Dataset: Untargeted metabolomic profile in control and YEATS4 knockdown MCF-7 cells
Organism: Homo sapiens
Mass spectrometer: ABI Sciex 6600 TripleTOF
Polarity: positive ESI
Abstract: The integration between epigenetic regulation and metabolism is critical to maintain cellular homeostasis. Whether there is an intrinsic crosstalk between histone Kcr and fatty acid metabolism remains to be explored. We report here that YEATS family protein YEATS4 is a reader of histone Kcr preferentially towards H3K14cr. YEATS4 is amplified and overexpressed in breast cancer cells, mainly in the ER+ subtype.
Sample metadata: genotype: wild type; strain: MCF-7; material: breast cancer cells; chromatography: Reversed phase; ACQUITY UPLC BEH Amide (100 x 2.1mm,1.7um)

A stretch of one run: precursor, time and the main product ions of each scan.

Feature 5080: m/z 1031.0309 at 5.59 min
1031.023:10 949.022:57 890.988:6 867.018:100 808.968:6 785.009:79 726.965:5 703.006:46 620.989:16 538.998:9 515.035:5 433.017:5 269.008:9

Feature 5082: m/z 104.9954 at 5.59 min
68.077:86 63.990:86 61.968:86 60.968:86 59.925:86 59.071:86 58.005:86 55.056:86 54.029:86 52.970:86 48.955:86 46.064:86 44.993:86 42.025:100

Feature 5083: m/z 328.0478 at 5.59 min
164.034:100 120.006:42 62.982:11

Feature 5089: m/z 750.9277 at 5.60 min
668.919:47 627.906:8 586.919:100 545.923:6 504.909:83 480.941:11 422.904:15 398.936:21 316.932:17 292.981:6 128.957:38

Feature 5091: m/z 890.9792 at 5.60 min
808.970:36 767.956:18 726.967:100 685.964:6 644.955:83 562.941:31 480.938:14 398.936:5 269.006:19 187.003:8

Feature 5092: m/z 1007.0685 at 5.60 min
1007.060:5 925.054:10 843.054:80 761.051:46 726.967:7 679.047:100 644.959:8 597.040:31 515.023:84 433.021:20 269.013:9

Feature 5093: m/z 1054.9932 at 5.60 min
1054.981:35 1014.491:13 1014.003:17 973.494:17 972.986:100 931.992:22 890.982:98 843.046:16 808.974:43 726.978:24 679.051:11 644.962:11 515.017:7 269.011:14

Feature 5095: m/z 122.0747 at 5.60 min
114.880:33 113.870:33 105.043:33 81.052:33 58.069:33 54.033:33 51.010:33 49.046:29 48.919:29 47.072:29 46.007:29 43.058:29 42.035:100 41.023:29

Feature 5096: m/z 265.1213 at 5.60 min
144.052:21 122.075:100 81.047:9

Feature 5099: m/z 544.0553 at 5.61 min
316.934:19 298.040:100 269.006:6 250.958:5 234.921:10 216.032:14 134.023:71 128.957:16

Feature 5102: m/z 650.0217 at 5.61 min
620.991:34 538.996:54 486.009:16 456.986:21 422.904:11 404.002:34 374.973:24 321.998:100 292.969:49 269.004:61 187.003:49 164.032:9 128.957:70 104.996:43

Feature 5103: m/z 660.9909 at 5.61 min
503.054:9 496.976:85 456.995:13 414.974:100 374.982:28 332.972:95 321.998:22 316.937:9 292.976:91 269.006:13 250.958:84 187.005:9 128.958:39 104.994:13

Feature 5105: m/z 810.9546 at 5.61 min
750.927:26 709.929:20 687.839:9 684.952:27 668.919:100 646.952:17 627.920:11 602.954:24 586.912:81 520.947:15 504.912:24 422.904:10 269.002:9 128.955:10

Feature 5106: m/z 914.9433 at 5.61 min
914.952:13 873.945:18 833.444:13 832.937:98 792.431:10 791.933:31 750.931:100 709.929:8 668.922:93 586.912:32 517.073:5 504.900:10 269.011:5 128.960:5

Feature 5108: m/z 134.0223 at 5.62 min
71.979:86 71.095:86 68.084:100 65.962:86 61.990:86 61.029:86 58.981:86 54.937:86 51.921:86 49.970:86 49.018:86 46.929:86 44.000:86 43.020:86

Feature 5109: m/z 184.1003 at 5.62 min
182.178:33 154.062:33 128.168:33 125.021:100 102.091:67 99.869:33 86.099:33 77.062:29 76.886:33 75.903:29 69.914:29 69.006:29 65.026:29 43.915:29

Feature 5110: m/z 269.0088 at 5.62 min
104.995:100

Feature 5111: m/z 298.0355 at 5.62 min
134.023:85 104.997:100

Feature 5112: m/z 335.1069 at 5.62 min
335.104:100 329.670:2 317.094:2 219.237:1 203.060:12 185.957:1 178.012:1 155.041:1 149.037:1 146.935:1 134.023:15 130.959:5 128.955:4 80.039:1

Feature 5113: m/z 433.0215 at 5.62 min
269.011:4 187.001:82 104.997:100

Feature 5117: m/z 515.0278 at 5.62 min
269.009:100 187.001:81 104.995:22

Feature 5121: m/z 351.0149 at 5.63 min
187.003:13 104.997:100

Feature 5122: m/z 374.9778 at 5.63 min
128.958:100 104.995:7

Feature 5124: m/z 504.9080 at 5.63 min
422.898:16 340.899:100 316.932:8 274.928:8 234.924:14 164.034:5 128.958:36

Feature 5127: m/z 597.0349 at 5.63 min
433.027:8 351.013:5 269.009:100 187.000:22 104.995:5

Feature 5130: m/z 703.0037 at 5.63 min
538.990:22 456.980:41 374.982:46 292.971:100 128.957:15

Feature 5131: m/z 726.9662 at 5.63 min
644.977:25 605.808:6 562.951:65 480.948:100 456.980:8 398.942:47 374.984:8 316.937:27 292.964:14 128.960:12

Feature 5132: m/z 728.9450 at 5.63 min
668.919:13 644.959:6 605.815:11 602.937:19 586.916:100 562.961:8 520.944:19 504.900:59 480.951:13 438.929:14 422.916:12 356.927:6 134.020:4 128.960:10

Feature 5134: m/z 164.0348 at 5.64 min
87.034:5 62.984:100 60.082:6

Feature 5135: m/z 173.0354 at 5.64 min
173.035:75 155.878:25 133.034:25 126.952:25 126.090:25 112.148:25 106.030:25 103.977:25 101.058:25 91.102:25 70.067:75 62.983:100 59.074:25 58.067:25

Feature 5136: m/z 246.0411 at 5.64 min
164.034:82 120.005:100 62.983:54

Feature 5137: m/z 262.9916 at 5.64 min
209.243:15 195.188:29 181.002:15 166.094:29 164.031:44 163.003:15 156.998:15 147.966:15 138.007:15 120.008:78 106.984:15 104.995:100 95.063:15 62.984:44

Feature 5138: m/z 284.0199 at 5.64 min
120.006:100

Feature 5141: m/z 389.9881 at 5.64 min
128.957:100

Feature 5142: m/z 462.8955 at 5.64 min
380.888:63 356.922:18 340.897:56 299.038:9 274.921:100 234.930:18 217.027:26 193.912:5 169.843:5 164.034:9 147.070:9 135.011:5 128.957:82 120.003:47

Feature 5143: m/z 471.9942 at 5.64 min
307.981:16 274.914:5 128.957:100

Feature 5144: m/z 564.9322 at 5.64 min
442.983:16 438.928:21 396.873:11 382.990:11 377.004:16 371.918:11 356.930:100 340.894:16 318.936:11 316.939:11 274.926:16 234.924:11 128.955:33 120.008:11

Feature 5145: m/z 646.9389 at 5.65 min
524.977:56 520.941:42 504.922:100 475.931:28 442.980:56 438.943:88 422.895:56 356.917:56 345.960:28 316.929:42 313.175:28 274.921:42 128.958:56 120.008:28

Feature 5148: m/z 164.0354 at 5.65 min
113.032:7 105.044:4 62.983:100 60.082:4 58.067:8

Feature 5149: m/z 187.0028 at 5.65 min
125.037:8 104.995:100 101.089:8 84.966:8 62.984:11

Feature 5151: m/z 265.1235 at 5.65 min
144.054:16 122.075:100 81.048:8

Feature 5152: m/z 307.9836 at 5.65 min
144.052:13 128.958:100 122.077:82 81.047:5

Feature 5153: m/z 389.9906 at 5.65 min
128.958:100

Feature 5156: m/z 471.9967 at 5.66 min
347.918:6 331.952:6 307.991:12 274.923:9 265.968:6 234.921:9 128.958:100

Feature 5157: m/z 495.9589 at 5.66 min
413.992:10 392.011:10 373.994:25 352.008:10 347.973:10 331.939:100 329.968:49 316.927:60 234.930:83 186.800:5 128.961:70 120.006:5 62.984:5 55.911:5

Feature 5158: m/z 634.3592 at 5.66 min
634.359:100 632.400:1 473.273:1 468.948:1 398.235:1 371.932:1 128.960:1

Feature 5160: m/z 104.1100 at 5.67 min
104.111:15 72.088:5 60.082:100 59.074:15 58.066:55 55.950:5 48.066:4 47.039:5 45.037:37 44.923:4 44.052:24 42.972:4 41.921:4 41.064:4

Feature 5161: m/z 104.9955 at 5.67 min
74.096:33 63.043:33 61.084:100 60.078:100 59.074:67 58.066:33 54.911:29 50.939:29 48.969:29 47.999:29 45.034:33 44.052:29 42.908:29 42.047:29

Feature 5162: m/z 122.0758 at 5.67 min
81.048:26 54.035:21 52.018:4 42.035:100

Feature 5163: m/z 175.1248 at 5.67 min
70.067:100 60.056:10

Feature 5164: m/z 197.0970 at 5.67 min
152.073:75 122.075:50 116.074:50 111.096:25 110.070:25 95.060:25 81.045:100 72.959:25 70.068:100 60.056:50 56.056:25 54.037:25 53.913:25 42.034:50

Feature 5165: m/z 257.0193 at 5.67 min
141.993:9 133.105:9 121.915:9 120.004:100 118.994:9 110.073:26 98.979:9 93.047:17 86.100:17 72.941:9 70.095:9 62.982:50 61.894:9 41.967:9

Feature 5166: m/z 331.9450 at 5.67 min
128.958:100

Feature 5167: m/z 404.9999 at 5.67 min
322.999:4 128.958:100

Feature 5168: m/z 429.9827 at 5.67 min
370.130:10 265.974:21 263.929:10 250.962:10 234.932:10 183.059:5 174.829:5 144.930:5 128.958:100 118.885:5 116.931:5 84.044:5 80.964:5 48.956:5

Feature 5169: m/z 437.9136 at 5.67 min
340.898:65 336.888:14 331.987:10 305.974:10 287.953:24 250.964:10 234.936:14 191.045:10 167.881:5 154.829:5 129.960:10 128.959:100 85.102:5 74.924:5

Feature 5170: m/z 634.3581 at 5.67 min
634.354:100 632.412:1 617.328:1 398.237:1

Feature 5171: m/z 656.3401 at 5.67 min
656.346:100 634.358:80

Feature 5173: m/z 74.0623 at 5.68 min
61.694:50 59.160:50 58.069:50 55.181:50 48.001:43 47.449:50 46.066:50 45.037:43 44.019:43 43.019:100 42.905:43 42.038:50 41.690:50 41.044:43

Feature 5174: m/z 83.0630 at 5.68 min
83.063:6 56.050:9 42.035:100

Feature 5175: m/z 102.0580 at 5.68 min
89.981:4 72.046:4 68.983:4 66.093:4 61.034:4 59.073:18 58.068:100 56.050:44 45.032:4 44.038:4 43.019:9 42.036:13 41.041:22

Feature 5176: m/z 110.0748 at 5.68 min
93.046:67 83.069:33 82.050:33 81.048:67 68.960:33 64.947:33 63.936:29 61.951:33 58.065:67 56.945:29 56.053:100 44.943:29 43.907:29 42.033:33

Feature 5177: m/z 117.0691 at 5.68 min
99.056:30 82.031:53 76.044:15 72.049:30 71.061:90 59.054:15 58.047:7 57.047:7 55.021:37 54.036:100 44.014:74 43.032:7 42.035:37 41.029:7

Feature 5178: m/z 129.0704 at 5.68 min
84.966:8 83.062:100 66.035:11 61.976:6 56.051:24

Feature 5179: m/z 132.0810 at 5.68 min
90.057:13 86.063:35 83.063:19 68.050:45 58.065:9 56.050:4 44.051:100 43.031:26 41.040:6

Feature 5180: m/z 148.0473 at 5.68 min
102.001:23 88.027:15 74.007:100 62.984:36 46.996:26 44.980:5 44.051:5

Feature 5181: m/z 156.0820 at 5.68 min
138.071:7 110.076:97 96.058:100 95.063:17 93.047:38 83.062:84 82.054:24 81.045:9 69.047:7 68.051:4 56.050:12

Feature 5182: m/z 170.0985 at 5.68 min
124.091:100 109.079:16 97.076:13 96.069:31 95.065:4 83.062:58 81.048:17 68.053:7 56.050:10

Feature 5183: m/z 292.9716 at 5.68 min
128.958:100 124.091:12

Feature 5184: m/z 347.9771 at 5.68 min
272.904:5 265.967:5 144.935:8 136.069:13 128.956:100 98.986:5

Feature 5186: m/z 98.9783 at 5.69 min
82.068:50 80.977:50 71.956:25 68.036:25 62.970:25 56.970:50 54.989:100 54.035:25 46.986:21 45.956:25 44.050:21 43.031:25 42.035:75 41.028:25

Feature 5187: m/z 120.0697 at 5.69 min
102.093:18 74.061:26 59.074:11 58.065:17 57.033:19 56.051:100

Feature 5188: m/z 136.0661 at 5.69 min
136.066:86 119.038:100 109.013:14 94.044:14 92.025:23 91.057:14 74.059:14 67.031:9 65.014:9 58.065:18 57.034:9 56.050:59 55.029:9 53.043:5

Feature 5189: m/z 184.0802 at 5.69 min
166.074:9 125.000:100 119.037:9 111.015:9 104.108:14 98.986:66 86.098:92 83.003:14 71.074:42 62.915:5 60.083:14 59.077:5 56.049:9 45.033:19

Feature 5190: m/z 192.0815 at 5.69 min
162.119:33 153.872:33 124.993:33 113.103:33 102.093:67 96.984:33 91.959:33 86.096:100 83.000:33 79.015:33 71.938:33 71.074:33 60.082:33 46.972:33

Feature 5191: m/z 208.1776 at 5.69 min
208.178:100 193.154:51 192.148:24 137.072:6 136.084:6 132.050:6 130.039:6 123.069:18 99.091:6 97.047:6 84.998:12 62.979:6 59.051:12 57.034:6

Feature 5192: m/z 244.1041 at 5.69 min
72.083:100

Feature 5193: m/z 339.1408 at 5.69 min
339.141:100 309.129:57 252.112:20 144.930:10 128.951:10 120.008:30 111.872:10 90.917:10 86.875:10 84.030:10 75.041:10 72.081:40 70.067:10 57.059:10

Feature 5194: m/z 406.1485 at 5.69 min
406.151:100 388.141:16 305.102:12 262.001:8 244.086:8 153.001:8 142.951:4 141.983:8 131.128:4 130.962:4 128.959:12 120.004:8 119.875:4 101.130:4

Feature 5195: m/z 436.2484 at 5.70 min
419.232:36 406.142:71 401.209:36 376.182:36 329.970:89 304.189:53 287.161:100 272.145:53 247.954:36 215.887:36 138.071:36 128.956:89 120.081:71 115.091:36

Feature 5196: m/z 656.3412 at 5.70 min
656.339:100 619.879:2 436.243:6 360.192:2 340.904:1 331.938:1 210.751:1 202.972:1 188.986:1 164.841:1 147.013:1 128.958:3 124.988:1 66.028:1

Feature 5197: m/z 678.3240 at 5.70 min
678.324:100 660.320:3 656.324:18 654.349:3 648.306:3 634.333:3 437.909:3 288.048:2 280.852:2 277.239:2 276.970:2 252.317:2 247.147:2 141.165:2

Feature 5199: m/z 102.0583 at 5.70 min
68.026:10 59.076:20 58.069:100 56.050:92 53.004:10 51.062:10 49.901:9 47.927:9 46.029:9 44.052:10 43.061:10 42.036:40 41.038:40 40.017:9

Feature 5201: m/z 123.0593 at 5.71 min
123.060:14 82.057:6 80.049:24 78.035:32 58.064:11 42.034:100 41.026:29

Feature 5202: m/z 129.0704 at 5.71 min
83.063:100 66.035:8 56.051:20

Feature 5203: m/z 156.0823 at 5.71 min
138.066:4 110.073:54 96.059:100 93.046:21 83.062:34 82.053:8 81.047:7 69.047:9 66.035:5 56.050:7

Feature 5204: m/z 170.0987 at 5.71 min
124.091:100 109.079:14 97.080:11 96.070:32 83.062:52 81.047:10 68.051:7 56.051:10

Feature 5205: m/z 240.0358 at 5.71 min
138.970:9 128.956:13 124.089:100 113.988:6 109.080:13 97.083:9 96.072:18 95.065:6 83.058:16 81.049:6 68.049:9

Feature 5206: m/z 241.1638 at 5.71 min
241.165:100 223.986:8 196.976:4 196.103:18 168.109:4 152.109:4 144.104:6 128.110:11 98.976:67 98.100:4 84.083:14 58.066:15 54.992:4

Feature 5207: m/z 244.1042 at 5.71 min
241.172:5 116.076:5 98.976:5 90.093:5 84.047:8 83.062:6 72.082:100 70.067:8 56.053:5

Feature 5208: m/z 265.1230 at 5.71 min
144.052:17 122.075:100 81.047:8
